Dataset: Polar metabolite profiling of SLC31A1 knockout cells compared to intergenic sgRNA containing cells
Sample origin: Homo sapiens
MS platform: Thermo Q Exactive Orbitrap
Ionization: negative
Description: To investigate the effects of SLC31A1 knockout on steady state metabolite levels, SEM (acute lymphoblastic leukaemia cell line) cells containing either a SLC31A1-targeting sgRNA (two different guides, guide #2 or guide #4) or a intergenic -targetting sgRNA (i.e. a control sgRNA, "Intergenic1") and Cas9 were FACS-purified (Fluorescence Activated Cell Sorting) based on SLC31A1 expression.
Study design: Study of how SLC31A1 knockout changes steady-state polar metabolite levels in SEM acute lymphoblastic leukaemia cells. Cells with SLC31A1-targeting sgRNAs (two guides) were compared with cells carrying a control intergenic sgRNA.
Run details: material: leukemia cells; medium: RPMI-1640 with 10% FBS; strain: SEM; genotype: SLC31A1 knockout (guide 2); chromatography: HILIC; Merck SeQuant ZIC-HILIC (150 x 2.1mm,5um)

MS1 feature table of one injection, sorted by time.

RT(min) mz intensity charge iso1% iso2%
9.77 299.041 1.6e5 - - -
9.77 381.048 1.3e5 - - -
9.77 77.028 1.3e5 - - -
9.77 311.041 9.9e4 - - -
9.79 78.959 7.4e5 - - -
9.79 104.035 5.3e5 - - -
9.79 365.053 3.9e5 - - -
9.79 259.057 2.3e5 - - -
9.79 333.027 1.4e5 - - -
9.79 233.067 1.1e5 - - -
9.79 248.077 1.1e5 - - -
9.79 137.036 1.0e5 - - -
9.81 146.092 3.3e5 - - -
9.81 297.912 3.3e5 - - -
9.81 369.047 3.2e5 - - -
9.81 197.999 2.9e5 - - -
9.81 134.049 2.5e5 - - -
9.81 292.067 2.2e5 - - -
9.81 168.043 2.0e5 - - -
9.81 333.083 2.0e5 - - -
9.81 262.057 1.7e5 - - -
9.81 176.035 1.5e5 - - -
9.81 83.014 1.4e5 - - -
9.81 186.026 1.2e5 - - -
9.81 309.019 1.2e5 - - -
9.81 289.068 1.0e5 - - -
9.81 161.028 1.0e5 - - -
9.83 305.051 5.4e5 - - -
9.83 273.025 5.4e5 - - -
9.83 290.052 4.3e5 - - -
9.83 154.027 3.8e5 - - -
9.83 410.102 3.8e5 1 19 -
9.83 108.042 3.6e5 - - -
9.83 197.910 3.0e5 - - -
9.83 659.233 2.3e5 - - -
9.83 159.041 1.7e5 - - -
9.83 681.218 1.6e5 - - -
9.83 337.042 1.6e5 - - -
9.83 321.046 1.5e5 - - -
9.83 127.999 1.5e5 - - -
9.83 331.046 1.4e5 - - -
9.83 695.248 1.3e5 - - -
9.83 273.061 1.3e5 - - -
9.83 864.285 1.1e5 - - -
9.83 381.104 1.0e5 - - -
9.83 213.052 9.5e4 - - -
9.83 373.041 9.5e4 - - -
9.85 315.081 1.5e6 1 11 -
9.85 168.028 7.6e5 - - -
9.85 329.112 6.1e5 - - -
9.85 377.073 4.3e5 1 18 -
9.85 147.043 3.1e5 - - -
9.85 122.985 3.0e5 - - -
9.85 152.012 2.9e5 - - -
9.85 578.031 1.4e5 - - -
9.85 151.056 1.1e5 - - -
9.85 202.003 1.0e5 - - -
9.87 160.025 1.1e6 - - -
9.87 134.049 4.6e5 - - -
9.87 193.014 4.4e5 - - -
9.87 108.004 4.4e5 - - -
9.87 228.051 1.7e5 - - -
9.87 139.004 1.5e5 - - -
9.87 842.304 1.3e5 - - -
9.87 294.179 1.2e5 - - -
9.88 275.041 8.2e5 1 13 -
9.88 218.067 3.9e5 - - -
9.88 279.036 3.1e5 - - -
9.88 181.014 2.9e5 - - -
9.88 156.030 2.9e5 - - -
9.88 361.078 2.7e5 - - -
9.88 125.024 2.5e5 - - -
9.88 167.035 1.9e5 - - -
9.88 365.073 1.8e5 - - -
9.88 293.099 1.7e5 - - -
9.88 95.962 1.6e5 - - -
9.88 201.052 1.4e5 - - -
9.88 345.083 1.3e5 - - -
9.88 331.055 1.2e5 - - -
9.88 175.038 1.1e5 - - -
9.88 239.140 1.1e5 - - -
9.90 114.019 3.9e5 - - -
9.90 184.002 1.2e5 - - -
9.90 212.056 1.2e5 - - -
9.90 232.046 1.0e5 - - -
9.92 134.046 3.7e5 - - -
9.92 207.051 2.7e5 - - -
9.92 149.024 2.6e5 - - -
9.92 88.040 2.5e5 - - -
9.92 159.030 2.3e5 - - -
9.92 102.020 2.0e5 - - -
9.92 112.040 1.7e5 - - -
9.92 243.051 1.6e5 - - -
9.92 327.036 1.2e5 - - -
9.92 197.969 1.0e5 - - -
9.94 333.046 7.0e5 - - -
9.94 194.046 4.5e5 - - -
9.94 162.041 4.1e5 - - -
9.94 115.040 2.3e5 - - -
9.94 109.029 1.8e5 - - -
9.94 153.946 1.6e5 - - -
9.94 139.040 1.4e5 - - -
9.94 708.106 1.0e5 - - -
9.94 247.093 9.4e4 - - -
9.96 686.125 2.9e5 1 38 -
9.96 183.030 2.6e5 - - -
9.96 287.041 1.9e5 - - -
9.96 154.049 1.3e5 - - -
9.98 132.030 1.4e6 - - -
9.98 201.040 7.1e5 - - -
9.98 197.977 7.0e5 - - -
9.98 248.049 2.3e5 - - -
9.98 300.049 1.5e5 - - -
9.98 459.007 9.9e4 - - -
9.98 308.990 9.3e4 - - -
10.00 391.088 5.8e5 1 19 -
10.00 525.036 3.9e5 1 30 -
10.00 249.061 1.4e5 - - -
10.00 215.056 1.0e5 - - -
10.02 199.025 3.8e5 - - -
10.02 335.062 3.7e5 - - -
10.02 481.039 3.2e5 - - -
10.02 154.003 3.1e5 - - -
10.02 255.015 2.3e5 - - -
10.02 198.002 2.1e5 - - -
10.02 341.009 2.0e5 - - -
10.02 251.024 1.4e5 - - -
10.02 339.959 1.3e5 - - -
10.02 136.038 1.0e5 - - -
10.04 307.065 7.3e5 - - -
10.04 151.994 5.8e5 - - -
10.04 283.067 3.0e5 - - -
10.04 203.020 2.9e5 - - -
10.04 202.036 2.5e5 - - -
10.04 461.074 1.7e5 - - -
10.04 791.945 1.6e5 - - -
10.04 197.958 1.4e5 - - -
10.04 364.057 1.3e5 - - -
10.04 431.047 1.1e5 - - -
10.04 283.046 1.0e5 - - -
10.06 108.003 4.6e5 - - -
10.06 153.991 3.0e5 - - -
10.06 370.000 1.2e5 - - -
10.06 678.076 1.1e5 - - -
10.06 315.036 1.1e5 - - -
10.06 399.022 9.6e4 - - -
10.06 151.981 9.6e4 - - -
10.06 274.980 9.6e4 - - -
10.08 386.979 7.0e5 1 14 -
10.08 675.072 5.8e5 1 28 -
10.08 294.993 3.9e5 - - -
10.08 212.963 3.5e5 - - -
10.08 80.965 3.4e5 - - -
10.08 326.961 3.0e5 - - -
10.08 697.055 1.9e5 - - -
10.08 477.069 1.3e5 - - -
10.08 374.052 1.3e5 - - -
10.08 385.995 1.2e5 - - -
10.08 270.931 1.1e5 - - -
10.08 481.540 1.0e5 - - -
10.10 343.020 8.8e5 - - -
10.10 566.980 7.4e5 1 21 -
10.10 212.020 7.3e5 1 9 -
10.10 365.053 4.8e5 1 15 -
10.10 248.983 4.8e5 - - -
10.10 78.959 4.2e5 - - -
10.10 391.033 3.4e5 - - -
10.10 402.987 1.9e5 - - -
10.10 153.947 1.8e5 - - -
10.10 425.003 1.7e5 - - -
10.10 332.039 1.5e5 - - -
10.10 379.032 1.4e5 - - -
10.10 118.998 1.2e5 - - -
10.10 365.002 1.1e5 - - -
10.12 261.061 4.5e5 - - -
10.12 319.031 3.9e5 - - -
10.12 153.990 3.2e5 - - -
10.12 192.988 1.7e5 - - -
10.12 272.041 1.7e5 - - -
10.12 371.019 1.6e5 - - -
10.12 209.009 1.2e5 - - -
10.12 197.009 1.0e5 - - -
10.13 364.069 3.6e5 - - -
10.13 398.019 3.6e5 - - -
10.13 259.057 2.8e5 - - -
10.13 385.015 1.8e5 - - -
10.13 336.071 1.3e5 - - -
10.13 346.056 1.0e5 - - -
10.13 171.066 9.8e4 - - -
10.15 221.030 9.0e5 1 10 -
10.15 407.083 3.1e5 - - -
10.15 281.030 2.0e5 - - -
10.15 338.090 1.7e5 - - -
10.15 213.002 9.7e4 - - -
10.15 294.055 9.6e4 - - -
10.15 503.999 9.4e4 - - -
10.17 165.060 2.8e5 - - -
10.17 319.040 1.7e5 - - -
10.17 425.094 1.4e5 - - -
10.17 203.056 1.3e5 - - -
